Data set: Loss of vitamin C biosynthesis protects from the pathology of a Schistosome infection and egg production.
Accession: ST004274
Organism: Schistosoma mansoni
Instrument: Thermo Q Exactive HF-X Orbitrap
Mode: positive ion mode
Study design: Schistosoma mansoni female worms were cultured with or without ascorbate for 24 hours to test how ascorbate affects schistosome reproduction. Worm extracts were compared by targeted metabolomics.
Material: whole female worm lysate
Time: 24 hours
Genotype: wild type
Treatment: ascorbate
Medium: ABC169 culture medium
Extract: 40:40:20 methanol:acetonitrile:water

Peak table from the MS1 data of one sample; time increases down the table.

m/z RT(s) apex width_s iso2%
305.123 90 1.5e6 16 -
125.071 90 2.5e5 14 -
342.152 90 2.1e5 14 -
755.539 90 2.0e5 8 -
198.087 91 6.8e5 10 -
330.190 91 3.3e5 17 -
95.060 92 9.8e5 20 -
353.116 92 9.5e5 20 -
213.123 92 4.7e5 16 -
831.570 92 4.6e5 20 -
243.182 92 3.0e5 10 -
568.456 92 2.4e5 9 -
166.082 93 1.2e6 11 -
198.052 93 1.0e6 41 -
250.050 93 9.1e5 19 -
136.061 93 8.6e5 25 -
445.232 93 7.9e5 23 -
368.168 93 3.9e5 15 -
409.161 93 3.8e5 19 -
175.111 93 2.6e5 13 -
389.186 93 2.6e5 6 -
496.419 93 2.4e5 11 -
820.583 93 2.4e5 20 -
374.217 93 2.2e5 20 -
752.556 93 2.1e5 12 -
713.420 93 2.0e5 27 -
839.561 93 1.5e5 12 -
181.025 94 2.6e6 51 -
225.428 94 4.3e5 15 -
848.554 94 4.2e5 33 -
795.608 94 3.4e5 14 -
796.619 94 3.3e5 22 -
773.587 94 1.5e5 11 -
335.278 94 1.5e5 17 -
166.082 95 1.1e6 19 -
166.082 95 7.8e5 28 -
463.146 95 1.6e5 10 -
820.523 97 7.4e5 16 -
141.110 97 2.9e5 13 -
444.222 97 2.5e5 16 -
432.249 97 2.5e5 8 -
425.323 97 2.4e5 9 -
166.070 97 2.2e5 9 -
468.440 97 2.1e5 10 -
146.117 97 2.0e5 13 -
159.112 97 2.0e5 15 -
206.057 97 1.5e5 10 -
751.545 97 1.3e5 10 -
695.357 98 2.6e5 11 -
488.393 98 2.5e5 17 -
151.111 98 2.3e5 14 -
183.138 98 1.5e5 9 -
192.101 98 1.5e5 7 -
239.079 98 1.4e5 13 -
118.065 99 8.4e5 6 -
183.091 99 3.3e5 24 -
821.588 99 2.2e5 9 -
76.039 99 1.6e5 11 -
644.493 99 1.3e5 6 -
166.099 101 3.0e5 14 -
606.448 102 1.6e5 6 -
452.393 102 1.2e5 8 -
156.042 103 1.4e6 5 -
257.147 103 7.8e5 5 -
176.139 103 6.7e5 10 -
81.045 103 1.9e5 17 -
195.087 103 1.6e5 13 -
313.320 104 1.7e5 8 -
584.470 106 1.6e5 6 -
187.126 107 1.5e5 13 -
118.109 108 1.1e6 16 -
118.077 108 7.3e5 19 -
540.425 109 4.8e5 7 -
98.060 109 2.6e5 11 -
128.126 109 1.7e5 7 -
268.103 110 7.6e5 23 -
555.444 110 1.8e5 11 -
234.076 111 1.4e6 8 -
257.146 111 7.8e5 15 -
228.195 111 3.5e5 5 -
104.992 111 3.1e5 8 -
203.183 111 2.5e5 25 -
317.323 111 2.3e5 22 -
77.824 111 2.0e5 42 -
463.146 111 1.8e5 10 -
105.042 112 1.4e6 16 -
184.169 112 9.7e5 8 -
189.123 112 8.6e5 10 -
123.080 112 6.6e5 17 -
518.321 112 2.7e5 9 -
217.104 112 2.3e5 9 -
246.144 112 2.1e5 15 -
147.983 112 1.9e5 10 -
256.175 112 1.9e5 14 -
796.583 114 1.0e6 27 -
222.052 114 6.3e5 10 -
805.553 114 5.3e5 9 -
815.633 114 4.4e5 25 -
821.526 114 3.9e5 19 -
185.128 114 3.8e5 20 -
719.574 114 2.7e5 8 -
114.066 114 2.6e5 25 -
536.164 114 2.4e5 15 -
755.539 114 2.2e5 17 -
171.149 115 1.4e6 61 -
833.586 115 1.0e6 26 -
781.555 115 8.0e5 29 -
706.536 115 7.7e5 43 -
156.138 115 7.6e5 24 -
219.133 115 7.2e5 17 -
217.199 115 7.0e5 14 -
205.118 115 4.6e5 19 -
146.117 115 3.4e5 22 -
300.216 115 2.8e5 27 -
251.150 115 1.9e5 5 -
87.062 115 1.7e5 9 -
355.069 115 1.6e5 11 -
747.607 116 8.0e5 7 -
203.139 116 4.0e5 26 -
175.107 116 2.4e5 11 -
129.102 116 2.1e5 11 -
118.078 117 8.0e5 10 -
822.598 117 4.8e5 11 -
128.134 117 3.6e5 22 -
72.081 117 2.8e5 40 -
544.338 117 2.7e5 17 -
886.631 117 2.2e5 10 -
111.055 117 2.0e5 39 -
78.956 117 1.7e5 15 -
225.426 118 8.3e5 28 -
239.105 118 7.2e5 17 -
128.080 118 4.0e5 16 -
120.093 118 3.3e5 22 -
300.199 118 3.0e5 26 -
118.071 118 2.3e5 25 -
215.139 118 2.2e5 12 -
119.083 119 7.2e5 51 -
163.122 119 6.4e5 20 -
112.087 119 4.6e5 15 -
239.148 119 4.6e5 7 -
123.052 119 4.0e5 16 -
792.552 119 3.9e5 7 -
107.085 119 2.6e5 15 -
813.616 120 9.0e5 16 -
927.676 120 3.9e5 20 -
77.882 120 2.0e5 14 -
128.110 123 5.6e5 18 -
174.150 123 2.8e5 10 -
93.057 123 2.3e5 22 -
141.110 123 2.0e5 10 -
90.065 123 1.4e5 19 -
122.081 124 9.2e5 19 -
233.149 124 5.0e5 18 -
122.096 124 4.8e5 10 -
118.425 124 3.7e5 33 -
139.058 124 3.6e5 14 -
300.472 124 2.7e5 14 -
77.847 124 1.9e5 11 -
160.133 125 5.0e5 14 -
162.112 125 4.6e5 31 -
108.080 125 4.3e5 10 -
138.091 125 3.8e5 24 -
416.227 125 3.3e5 31 -
100.112 125 3.3e5 28 -
264.231 125 2.7e5 23 -
766.571 125 2.7e5 11 -
77.825 125 2.6e5 16 -
203.183 125 2.5e5 5 -
485.357 125 2.2e5 6 -
764.522 125 1.6e5 7 -
104.107 126 1.1e6 14 -
118.078 126 6.6e5 23 -
795.570 126 3.2e5 48 -
748.611 126 1.6e5 10 -
184.169 127 1.3e6 22 -
102.091 127 1.3e6 27 -
118.079 127 1.2e6 18 -
225.423 127 5.2e5 10 -
166.097 127 3.2e5 35 -
141.071 127 1.9e5 9 -
90.091 128 5.9e5 48 -
144.102 128 4.8e5 6 -
223.107 128 4.2e5 22 -
199.180 128 3.1e5 27 -
132.101 129 1.8e6 35 -
745.591 129 4.4e5 27 -
166.047 129 4.0e5 16 -
899.647 129 3.7e5 34 -
552.400 129 2.3e5 9 -
795.607 129 2.1e5 14 -
243.182 131 6.1e5 17 -
766.535 131 3.5e5 36 -
253.117 131 3.4e5 20 -
523.357 131 2.2e5 10 -
167.083 131 1.9e5 9 -
118.110 132 2.5e6 28 -
814.629 132 8.0e5 40 -
186.148 132 2.8e5 11 -
82.052 132 1.8e5 8 -
219.174 133 9.5e5 35 -
